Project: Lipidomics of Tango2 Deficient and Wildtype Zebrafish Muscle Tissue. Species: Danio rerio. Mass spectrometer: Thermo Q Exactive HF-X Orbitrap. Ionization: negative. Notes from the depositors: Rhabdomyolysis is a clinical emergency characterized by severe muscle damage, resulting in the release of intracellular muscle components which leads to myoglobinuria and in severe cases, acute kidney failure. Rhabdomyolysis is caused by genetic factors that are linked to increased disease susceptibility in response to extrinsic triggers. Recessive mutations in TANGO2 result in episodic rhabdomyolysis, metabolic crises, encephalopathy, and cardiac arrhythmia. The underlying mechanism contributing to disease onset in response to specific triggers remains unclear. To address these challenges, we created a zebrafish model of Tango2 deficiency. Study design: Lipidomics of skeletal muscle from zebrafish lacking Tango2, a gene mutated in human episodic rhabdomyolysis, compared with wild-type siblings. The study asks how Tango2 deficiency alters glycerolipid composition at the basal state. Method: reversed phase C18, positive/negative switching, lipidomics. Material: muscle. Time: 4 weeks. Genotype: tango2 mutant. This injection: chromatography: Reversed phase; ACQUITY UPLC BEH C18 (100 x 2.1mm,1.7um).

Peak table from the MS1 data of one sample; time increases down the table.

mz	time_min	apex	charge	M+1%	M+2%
441.2533	6.00	2.4e5	-	-	-
320.9968	6.00	2.1e5	-	-	-
520.1197	6.02	5.1e5	-	-	-
321.2107	6.02	4.1e5	-	-	-
421.1402	6.02	3.4e5	-	-	-
381.2320	6.02	3.2e5	-	-	-
861.0563	6.02	3.0e5	-	-	-
381.1749	6.05	1.7e6	1	28	-
518.1230	6.05	5.8e5	-	-	-
400.1483	6.05	5.0e5	-	-	-
493.4275	6.05	3.8e5	-	-	-
433.3330	6.05	3.5e5	-	-	-
494.1665	6.05	2.6e5	-	-	-
440.9978	6.05	2.5e5	-	-	-
281.2492	6.07	1.2e6	1	31	-
502.1026	6.07	7.4e5	-	-	-
440.0955	6.07	7.0e5	-	-	-
512.1144	6.07	6.4e5	-	-	-
472.1771	6.07	3.7e5	-	-	-
504.0997	6.09	5.2e5	-	-	-
254.9867	6.09	2.0e5	-	-	-
209.8338	6.09	2.0e5	-	-	-
863.6166	6.12	3.0e5	-	-	-
468.1838	6.12	2.6e5	-	-	-
510.1176	6.14	9.5e5	-	-	-
235.9261	6.14	2.9e5	-	-	-
343.0002	6.16	2.2e5	-	-	-
329.0036	6.16	2.1e5	-	-	-
514.1115	6.16	2.1e5	-	-	-
225.7984	6.18	2.6e5	-	-	-
367.0347	6.18	2.6e5	-	-	-
862.5418	6.18	2.4e5	-	-	-
813.0731	6.18	2.3e5	-	-	-
220.8451	6.18	1.9e5	-	-	-
862.5801	6.21	4.9e5	-	-	-
1566.9720	6.21	3.0e5	-	-	-
560.0429	6.21	2.9e5	-	-	-
395.0123	6.21	2.5e5	-	-	-
247.0000	6.21	2.2e5	-	-	-
300.9912	6.21	1.9e5	-	-	-
204.9893	6.21	1.9e5	-	-	-
669.4600	6.23	1.1e6	1	41	-
862.6288	6.23	8.8e5	-	-	-
365.0030	6.23	2.3e5	-	-	-
432.1240	6.23	2.2e5	-	-	-
519.0262	6.23	2.0e5	-	-	-
217.8502	6.26	1.8e5	-	-	-
257.8197	6.28	1.6e6	-	-	-
508.1827	6.28	3.7e5	-	-	-
367.0183	6.28	2.8e5	-	-	-
332.9967	6.28	2.5e5	-	-	-
218.9154	6.30	5.7e5	-	-	-
470.1037	6.30	4.9e5	-	-	-
827.4917	6.30	4.3e5	-	-	-
485.1673	6.30	3.8e5	-	-	-
420.9907	6.30	2.1e5	-	-	-
468.1070	6.33	5.3e5	-	-	-
319.8172	6.33	2.7e5	-	-	-
264.9906	6.33	2.6e5	-	-	-
866.5947	6.35	3.5e5	-	-	-
381.0164	6.35	1.7e5	-	-	-
409.1379	6.37	1.6e6	1	29	52
520.1405	6.37	9.7e5	1	22	37
518.1440	6.37	9.3e5	-	-	-
481.0095	6.37	2.6e5	-	-	-
1075.0791	6.37	2.3e5	-	-	-
329.0030	6.37	2.1e5	-	-	-
284.9968	6.37	1.6e5	-	-	-
862.6111	6.40	1.0e6	-	-	-
853.5076	6.40	6.4e5	-	-	-
880.5248	6.40	3.9e5	-	-	-
936.4775	6.40	2.6e5	-	-	-
433.0908	6.40	2.4e5	-	-	-
385.0095	6.40	1.8e5	-	-	-
315.0071	6.40	1.7e5	-	-	-
668.2122	6.42	7.7e5	-	-	-
863.5717	6.42	5.0e5	-	-	-
434.0845	6.42	4.5e5	-	-	-
255.2330	6.42	3.4e5	-	-	-
671.2131	6.42	2.6e5	-	-	-
861.6069	6.42	2.5e5	-	-	-
837.0934	6.42	2.2e5	-	-	-
257.0027	6.42	1.8e5	-	-	-
430.0912	6.44	1.3e6	1	25	-
862.5976	6.44	9.8e5	-	-	-
976.5972	6.44	4.3e5	1	97	-
228.9893	6.44	2.5e5	-	-	-
228.9693	6.44	2.3e5	-	-	-
460.1551	6.47	3.4e5	-	-	-
431.0123	6.47	3.0e5	-	-	-
813.0731	6.47	2.6e5	-	-	-
599.0499	6.47	1.9e5	-	-	-
612.0399	6.47	1.9e5	-	-	-
794.0763	6.49	3.0e5	-	-	-
204.9891	6.49	1.6e5	-	-	-
222.8422	6.49	1.5e5	-	-	-
862.5460	6.51	2.2e5	-	-	-
381.2318	6.51	2.2e5	-	-	-
863.5477	6.54	8.2e5	-	-	-
507.3703	6.54	5.4e5	-	-	-
427.3219	6.54	3.3e5	-	-	-
471.0244	6.54	2.3e5	-	-	-
539.0319	6.54	1.6e5	-	-	-
670.2110	6.56	8.9e5	-	-	-
301.6885	6.56	3.7e5	-	-	-
821.5633	6.56	3.6e5	-	-	-
672.2082	6.56	2.8e5	-	-	-
235.9260	6.56	2.2e5	-	-	-
324.9904	6.56	2.2e5	-	-	-
564.3973	6.56	1.8e5	-	-	-
861.6213	6.58	2.7e5	-	-	-
226.9711	6.58	2.2e5	-	-	-
405.0155	6.58	2.1e5	-	-	-
519.0259	6.58	1.8e5	-	-	-
491.0492	6.58	1.5e5	-	-	-
538.4126	6.61	6.8e5	-	-	-
467.3209	6.61	2.9e5	-	-	-
796.0857	6.61	2.5e5	-	-	-
297.2434	6.63	2.6e5	-	-	-
487.0199	6.63	1.5e5	-	-	-
977.5965	6.65	2.7e5	-	-	-
560.0425	6.65	2.4e5	-	-	-
248.9957	6.65	2.2e5	-	-	-
699.2550	6.68	8.6e5	1	35	95
863.6174	6.68	4.4e5	-	-	-
703.2503	6.68	3.4e5	-	-	-
539.4154	6.68	3.0e5	-	-	-
635.4127	6.68	2.4e5	-	-	-
432.0880	6.70	1.4e6	-	-	-
344.9970	6.70	2.1e5	-	-	-
436.0274	6.70	2.0e5	-	-	-
300.9907	6.70	1.8e5	-	-	-
203.8317	6.70	1.8e5	-	-	-
201.8346	6.72	2.6e5	-	-	-
220.8450	6.72	2.3e5	-	-	-
332.1129	6.72	2.3e5	-	-	-
458.1031	6.75	2.5e5	-	-	-
382.1368	6.75	1.4e5	-	-	-
509.3316	6.77	8.4e5	1	34	-
456.1064	6.77	3.2e5	-	-	-
367.0346	6.77	2.7e5	-	-	-
245.0795	6.80	2.8e5	-	-	-
219.8401	6.80	1.4e5	-	-	-
818.5012	6.82	7.8e5	1	64	-
758.4783	6.82	3.6e5	-	-	-
540.0377	6.82	2.3e5	-	-	-
262.9944	6.82	1.5e5	-	-	-
264.9904	6.84	1.9e5	-	-	-
229.9203	6.84	1.5e5	-	-	-
862.5989	6.87	9.9e5	1	38	-
301.6883	6.87	3.6e5	-	-	-
223.8391	6.87	3.6e5	-	-	-
652.2628	6.87	3.2e5	-	-	-
809.5634	6.87	2.4e5	-	-	-
861.6047	6.87	2.2e5	-	-	-
218.9076	6.87	1.4e5	-	-	-
527.3966	6.89	1.6e6	1	38	-
255.8227	6.89	1.4e6	-	-	-
297.8690	6.89	3.2e5	-	-	-
308.9970	6.89	1.6e5	-	-	-
218.9876	6.92	4.1e5	-	-	-
1666.9643	6.92	2.5e5	-	-	-
796.0849	6.92	2.2e5	-	-	-
218.9236	6.94	4.3e5	-	-	-
321.8141	6.94	2.9e5	-	-	-
228.9692	6.94	1.9e5	-	-	-
299.8659	6.96	3.5e5	-	-	-
895.1361	6.96	2.2e5	-	-	-
539.7879	6.96	1.8e5	-	-	-
435.0070	6.96	1.6e5	-	-	-
465.2072	6.99	3.2e5	-	-	-
265.8508	6.99	1.9e5	-	-	-
226.9231	6.99	1.6e5	-	-	-
1566.9693	7.01	3.5e5	-	-	-
431.0123	7.01	2.7e5	-	-	-
301.6690	7.01	2.2e5	-	-	-
862.6267	7.04	8.5e5	-	-	-
495.1085	7.04	1.8e5	-	-	-
283.0003	7.04	1.5e5	-	-	-
493.3363	7.06	5.2e5	-	-	-
815.4904	7.06	3.7e5	-	-	-
753.5371	7.06	2.9e5	-	-	-
794.5007	7.08	4.0e5	-	-	-
263.8894	7.08	3.7e5	-	-	-
441.3374	7.08	3.0e5	-	-	-
842.5942	7.08	2.6e5	-	-	-
209.8336	7.08	2.5e5	-	-	-
861.6247	7.08	2.3e5	-	-	-
877.4895	7.11	8.5e5	-	-	-
928.5963	7.11	2.8e5	-	-	-
217.8654	7.11	2.7e5	-	-	-
1466.9768	7.11	2.6e5	-	-	-
794.0745	7.11	2.5e5	-	-	-
227.7953	7.11	2.3e5	-	-	-
862.6082	7.13	1.1e6	-	-	-
863.5569	7.13	5.2e5	-	-	-
779.5527	7.13	3.8e5	-	-	-
218.9103	7.13	3.3e5	-	-	-
683.4754	7.13	3.1e5	-	-	-
332.9971	7.13	3.0e5	-	-	-
